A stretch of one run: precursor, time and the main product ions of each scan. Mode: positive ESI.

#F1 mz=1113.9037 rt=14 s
major: 204.0863, 366.1387, 168.0662, 138.0541, 186.0756
minor: 528.1867, 274.0927, 367.1472, 205.0915, 126.0559, 222.1007, 187.0794, 211.0755, 163.0561, 529.1963, 246.0917, 169.0672, 133.0625, 690.2554, 336.1382, 708.2314, 860.3104, 691.2527, 407.1552, 458.6702, 323.1769, 85.0266, 133.0442, 685.2581, 91.0338, 111.0430, 144.0668, 203.9773, 308.1450, 366.0925, 467.1716

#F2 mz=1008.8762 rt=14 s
major: 204.0873, 138.0555, 366.1383, 168.0670
minor: 186.0752, 205.0879, 126.0555, 247.1022, 529.1954, 274.0929, 835.6465, 657.2318, 367.1368, 314.0880, 450.1807, 414.1456, 256.0819, 293.0993, 546.2036, 291.1321, 139.0591, 407.1635, 528.1978, 145.0520, 167.0307, 206.0902, 292.1009, 990.4502, 1007.3381, 144.0641, 91.0365, 108.0459, 163.0574, 368.1971, 1005.2136, 350.1513

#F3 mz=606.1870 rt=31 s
major: 172.0719, 348.1035
minor: 128.0450, 349.1039, 126.0788, 173.0746, 159.0278, 217.1208, 141.0186, 131.0329, 350.1060, 113.0254, 154.0597, 186.0707, 101.0234, 116.0730, 110.0611, 126.0560, 188.1184, 314.9924, 137.0653, 317.0988, 117.0159, 264.1136, 298.1222, 99.0568, 520.5797

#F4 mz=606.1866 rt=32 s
major: 172.0723, 348.1035
minor: 349.1072, 128.0459, 173.0768, 141.0180, 126.0797, 217.1172, 137.0717, 350.1078, 113.0204, 85.0302, 154.0675, 131.0346, 159.0281, 204.0892, 130.0494, 347.9975, 88.0480, 97.0298, 162.0555, 249.1143, 106.0516, 173.0398, 301.1246, 382.1053

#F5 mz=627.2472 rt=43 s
major: 274.0914, 204.0878, 186.0760, 167.0342, 197.0443, 292.1044, 189.0883, 126.0555, 214.0711, 121.0292
minor: 138.0538, 624.0314, 196.0617, 306.1647, 256.0825, 144.0649, 179.0344, 182.0453, 166.0503, 625.0379, 168.0642, 151.0405, 275.0931, 215.0542, 219.1337, 205.0907, 187.0769, 178.0522, 366.1359, 134.0607, 232.0830, 143.0839, 233.0853, 168.0389, 495.1773, 120.0460

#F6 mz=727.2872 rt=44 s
major: 274.0924, 292.1021
minor: 197.0456, 167.0348, 506.2432, 204.0863, 186.0769, 399.1876, 300.1192, 275.0962, 256.0812, 371.1902, 121.0275, 126.0546, 366.1365, 215.0568, 417.1959, 318.1298, 214.0695, 168.0656, 179.0354, 196.0609, 151.0393, 182.0479, 138.0562, 238.0686, 184.0614, 290.1703, 301.1193, 232.0827, 495.1828, 507.2455, 389.1998, 189.1225, 293.1038, 178.0535

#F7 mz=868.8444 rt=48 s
major: 274.0910, 292.1034, 789.3611, 573.2507, 204.0886
minor: 167.0340, 217.1214, 555.2399, 197.0454, 556.2452, 790.3557, 275.0959, 603.2925, 214.0721, 622.0266, 215.0573, 256.0825, 276.0945, 121.0265, 168.0651, 138.0550, 186.0769, 366.1422, 318.1611, 198.0502, 520.2242, 537.2329, 538.1998, 179.0374, 293.1061, 205.0906, 199.1085, 232.0827, 126.0557, 172.0723, 753.3536

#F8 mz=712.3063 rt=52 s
major: 274.0916, 679.3613, 197.0450, 476.2829, 680.3632, 167.0334, 292.1009
minor: 256.0829, 186.0775, 477.2868, 121.0285, 275.0941, 179.0321, 215.0555, 138.0557, 214.0701, 204.0860, 196.0596, 172.0578, 126.0541, 151.0384, 478.2517, 259.1432, 184.0612, 232.0820, 144.0668, 681.3660, 178.0491, 238.0703, 293.1020, 150.0540, 166.0497, 257.0887, 182.0433, 198.0464, 366.1426

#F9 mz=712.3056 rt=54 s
major: 274.0921, 679.3616, 476.2827, 167.0343, 197.0433, 292.1044, 680.3613
minor: 121.0285, 179.0342, 204.0873, 138.0548, 275.0963, 196.0603, 186.0775, 126.0540, 477.2854, 151.0390, 232.0831, 256.0826, 215.0539, 214.0732, 259.1373, 166.0485, 144.0661, 681.3682, 175.1204, 168.0649, 238.0684, 459.2576, 478.2523, 150.0547, 173.0944, 189.1229, 123.0438, 226.0705, 184.0595

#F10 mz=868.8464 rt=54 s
major: 274.0918, 573.2520, 789.3615, 292.1027
minor: 186.0771, 555.2426, 204.0861, 217.1178, 197.0441, 603.2968, 138.0561, 167.0346, 179.0331, 275.0958, 790.3581, 574.2549, 256.0817, 556.2394, 205.0920, 214.0721, 199.1077, 232.0820, 366.1374, 369.1720, 215.0555, 196.0589, 318.1673, 151.0405, 495.1781, 537.2326, 168.0650, 510.2045, 622.0276, 218.1225, 538.2319, 472.1993

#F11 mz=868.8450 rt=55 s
major: 274.0926, 555.2409, 167.0343, 292.1024, 789.3619
minor: 204.0866, 275.0950, 573.2514, 217.1184, 603.2966, 186.0771, 256.0811, 197.0448, 168.0663, 318.1656, 366.1391, 121.0284, 537.2376, 214.0713, 790.3624, 367.1503, 556.2408, 232.0810, 171.1140, 179.0345, 293.1105, 387.1913, 138.0527, 126.0547, 369.1754, 268.1294, 172.0609, 574.2528, 196.0620, 216.1335, 151.0396

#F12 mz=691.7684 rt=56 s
major: 274.0910, 197.0450, 435.2093
minor: 204.0872, 126.0548, 186.0778, 167.0344, 292.1024, 179.0333, 217.1194, 275.0949, 219.1342, 417.2036, 232.0807, 199.0710, 256.0800, 168.0678, 138.0546, 381.1748, 495.1803, 214.0731, 128.0357, 151.0434, 172.0586, 201.1248, 184.0615, 399.1866, 153.0559, 198.0448, 166.0510, 366.1378, 310.1439, 205.0937, 171.0777, 657.2357, 293.1020

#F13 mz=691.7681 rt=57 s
major: 274.0920, 204.0874, 292.1020, 186.0771, 167.0341, 197.0450
minor: 435.2073, 126.0551, 121.0274, 201.1251, 219.1321, 217.1188, 215.0540, 179.0327, 196.0625, 138.0574, 184.0609, 182.0478, 166.0464, 232.0787, 399.1908, 256.0807, 417.1972, 495.1838, 381.1767, 214.0746, 300.1171, 168.0662, 366.1359, 151.0422, 172.0626, 82.0654, 144.0670, 275.0920, 282.1025, 209.0930

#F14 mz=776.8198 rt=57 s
major: 274.0920, 197.0446, 292.1026, 204.0877
minor: 605.3121, 167.0349, 399.1866, 516.2632, 229.1165, 275.0925, 256.0820, 270.1444, 179.0349, 498.2593, 232.0827, 293.1097, 215.0589, 208.0572, 138.0545, 121.0284, 168.0671, 290.1664, 328.1833, 201.1230, 151.0430, 186.0761, 400.1900, 606.3118, 569.2949, 202.1246, 214.0679, 499.2603, 488.2819, 172.0597, 377.2013, 144.0656

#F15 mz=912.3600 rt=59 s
major: 274.0916, 292.1025, 204.0871, 876.3919, 660.2817
minor: 275.0945, 642.2737, 197.0463, 167.0326, 877.3975, 256.0807, 199.1069, 624.2576, 603.2976, 186.0767, 369.1756, 661.2845, 196.0578, 217.1184, 138.0554, 166.0481, 495.1720, 184.0548, 215.0575, 214.0713, 351.1675, 126.0561, 136.0424, 180.0352, 276.0983, 121.0292, 293.1038, 454.1862, 232.0791, 643.2664, 179.0341

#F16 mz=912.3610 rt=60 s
major: 274.0918, 292.1017, 876.3922, 204.0875
minor: 660.2830, 197.0443, 642.2717, 877.3904, 603.2995, 217.1179, 179.0338, 167.0345, 256.0813, 186.0775, 275.0961, 196.0591, 126.0553, 121.0300, 215.0552, 238.0730, 661.2871, 604.2998, 624.2669, 216.1302, 199.1096, 182.0441, 657.2301, 366.1409, 173.0664, 643.2845, 268.1295, 878.3792, 214.0709, 496.1815, 472.2086, 138.0561

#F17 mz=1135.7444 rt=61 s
major: 274.0923, 204.0871, 292.1021, 366.1393, 138.0554, 168.0658
minor: 657.2331, 167.0352, 367.1444, 186.0771, 121.0288, 528.1862, 197.0441, 205.0910, 1077.4181, 658.2352, 256.0794, 293.1083, 275.0940, 214.0736, 232.0827, 690.2385, 126.0533, 310.1234, 755.2748, 196.0615, 857.3163, 139.0571, 1078.4402, 328.1434, 215.0584, 858.3232, 179.0343, 660.3154, 1059.4312, 859.3453

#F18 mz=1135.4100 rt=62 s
major: 274.0919, 204.0867, 366.1383, 292.1020, 168.0665, 138.0560, 657.2342
minor: 186.0748, 167.0331, 215.0547, 126.0543, 197.0435, 1077.4358, 367.1451, 205.0886, 293.1047, 275.0966, 121.0296, 528.1904, 214.0738, 690.2414, 198.0496, 756.2946, 238.0681, 144.0649, 658.2328, 384.1514, 554.2067, 857.3135, 755.2875, 875.3343, 169.0668, 821.2869, 256.0836, 368.1471, 233.1487

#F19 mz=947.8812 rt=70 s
major: 274.0913, 204.0881, 256.0813, 731.3210
minor: 292.1010, 275.0958, 232.0797, 167.0321, 366.1404, 186.0771, 197.0455, 495.1771, 138.0555, 215.0510, 154.0498, 695.2993, 603.3030, 179.0335, 369.1751, 121.0304, 594.2110, 199.1094, 144.0642, 238.0661, 187.1392, 515.2128, 714.3147, 732.3263, 196.0584, 150.0599, 203.1042, 218.1103, 432.1006, 674.2662, 742.2621, 167.0802

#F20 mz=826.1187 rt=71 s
major: 622.0287, 188.0706
minor: 623.0278, 205.0971, 189.0740, 159.0918, 540.0070, 274.0893, 138.0509, 624.0343, 186.0769, 132.0830, 292.1098, 622.1226, 335.1863, 274.0645, 274.1191, 568.1734, 477.9868, 556.2513, 166.0496, 758.1448, 107.0506, 301.0935, 455.9792, 487.1534, 610.2345

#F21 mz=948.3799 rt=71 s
major: 274.0919, 204.0863, 292.1030, 256.0808, 167.0356
minor: 168.0650, 138.0545, 197.0406, 366.1385, 126.0531, 179.0383, 731.3214, 217.1184, 151.0485, 345.0958, 293.1048, 732.3286, 713.3134, 168.0347, 525.2172, 603.3049, 186.0758, 498.1894, 292.0719, 218.1204, 275.0952, 345.1439, 696.2845, 199.1065, 622.0156, 630.2365, 81.0349, 250.1336, 496.1920, 714.3175, 186.0238

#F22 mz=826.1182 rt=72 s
major: 622.0270, 188.0699
minor: 623.0288, 205.0971, 189.0764, 159.0900, 540.0039, 146.0635, 624.0345, 204.0845, 206.0988, 138.0559, 144.0795, 168.0636, 274.0908, 186.0809, 419.2411

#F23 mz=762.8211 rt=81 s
major: 274.0928, 577.3134
minor: 275.0960, 292.1009, 167.0343, 204.0861, 371.1889, 121.0279, 377.1970, 460.2357, 389.2091, 197.0430, 126.0555, 366.1429, 442.2163, 179.0362, 208.0591, 578.3236, 324.1398, 215.0583, 214.0708, 175.0917, 256.0764, 293.1089, 138.0561, 221.1303, 343.1569, 345.1799, 196.0574, 461.2337, 424.2221, 541.3034, 173.0958, 186.0724, 189.1264, 242.1106

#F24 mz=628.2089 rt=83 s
major: 324.1373, 307.1118, 175.0870, 174.0579
minor: 160.0439, 189.0697, 106.0639, 261.1067, 279.1155, 274.0929, 192.0652, 147.0927, 368.1277, 625.0295, 325.1352, 217.0851, 209.0864, 148.0773, 309.1094, 262.1067, 234.1119, 273.1294, 197.0431, 216.0854, 308.1066, 134.0579, 91.0556, 151.0810, 191.0909, 227.1132, 151.0418, 208.0758, 101.0267, 157.0765, 196.0611, 84.0344

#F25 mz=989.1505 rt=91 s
major: 324.1376, 307.1109, 368.1261
minor: 174.0588, 175.0862, 325.1400, 279.1152, 151.0872, 191.0861, 106.0651, 189.0681, 308.1148, 160.0433, 326.1348, 261.1061, 369.1278, 209.0916, 134.0607, 262.0890, 351.1017, 309.1110, 192.0657, 622.0367, 118.0629, 278.1337, 192.1163, 204.0866, 306.1228, 120.0816, 148.0797, 216.0837, 250.0923, 162.0351, 190.0742, 280.1251, 159.9758

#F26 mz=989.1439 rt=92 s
major: 324.1372, 307.1108, 368.1266
minor: 174.0586, 325.1391, 175.0872, 191.0839, 106.0648, 151.0871, 209.0918, 279.1156, 261.1047, 326.1359, 160.0440, 308.1124, 189.0698, 280.1194, 204.0858, 369.1262, 116.0699, 134.0603, 306.1234, 164.0677, 622.0264, 150.0566, 333.0900, 262.0897, 278.1352, 192.0602, 370.1219, 289.1024, 147.0904, 281.1067, 194.0782, 148.0740, 201.0686

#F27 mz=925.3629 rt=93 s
major: 324.1372, 274.0916, 534.2748, 307.1097, 204.0861, 368.1269, 535.2843, 292.1013
minor: 495.1812, 325.1385, 306.1664, 279.1146, 174.0595, 175.0868, 186.0757, 275.0937, 168.0654, 293.1010, 516.2651, 138.0526, 261.1113, 528.2977, 151.0846, 191.0855, 290.0833, 496.1786, 366.1356, 399.1831, 417.1982, 229.1254, 160.0399, 288.1565, 209.0930, 197.0476, 499.2565, 370.1378

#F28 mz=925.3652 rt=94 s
major: 324.1372, 534.2766, 307.1105, 274.0913, 368.1259, 495.1806, 292.1017
minor: 204.0861, 174.0614, 306.1683, 325.1399, 175.0847, 186.0763, 279.1165, 261.1077, 126.0529, 535.2802, 138.0581, 308.1174, 657.2422, 160.0412, 151.0869, 229.1190, 168.0636, 326.1358, 737.3546, 369.1273, 209.0921, 205.0879, 316.1529, 496.1818, 147.0924, 191.0849, 275.0942, 106.0681, 144.0655

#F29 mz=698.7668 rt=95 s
major: 274.0915, 292.1034, 186.0759, 167.0325, 449.2061
minor: 197.0475, 151.0409, 204.0854, 446.2628, 138.0531, 228.1353, 214.0751, 196.0616, 428.2531, 179.0337, 316.1340, 150.0553, 198.0468, 172.0615, 104.0534, 160.0366, 215.0528, 256.0802, 187.1473, 114.0352, 232.0814, 315.1634, 275.0941, 329.1800, 495.1737, 182.0451, 189.0892, 144.0656, 498.2167, 121.0274, 185.0940

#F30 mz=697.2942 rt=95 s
major: 274.0907, 197.0449, 204.0880, 167.0332, 121.0277, 292.1013, 215.0559, 275.0948, 446.2585
minor: 186.0757, 228.1355, 232.0834, 168.0661, 247.1122, 179.0332, 126.0515, 138.0556, 366.1409, 256.0800, 214.0693, 316.1316, 428.2479, 84.0469, 219.1324, 447.2313, 184.0587, 150.0551, 329.1823, 151.0393, 201.1236, 293.1094, 449.2118, 142.0487, 154.0493, 334.1453, 200.1385

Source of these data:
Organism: Mus musculus
Mass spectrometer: impact
Study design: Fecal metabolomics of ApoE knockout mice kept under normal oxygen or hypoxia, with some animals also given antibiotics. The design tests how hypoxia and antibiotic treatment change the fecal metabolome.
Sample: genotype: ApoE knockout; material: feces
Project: ApoE-Knockout Mice Hypoxia Antibiotics
MassIVE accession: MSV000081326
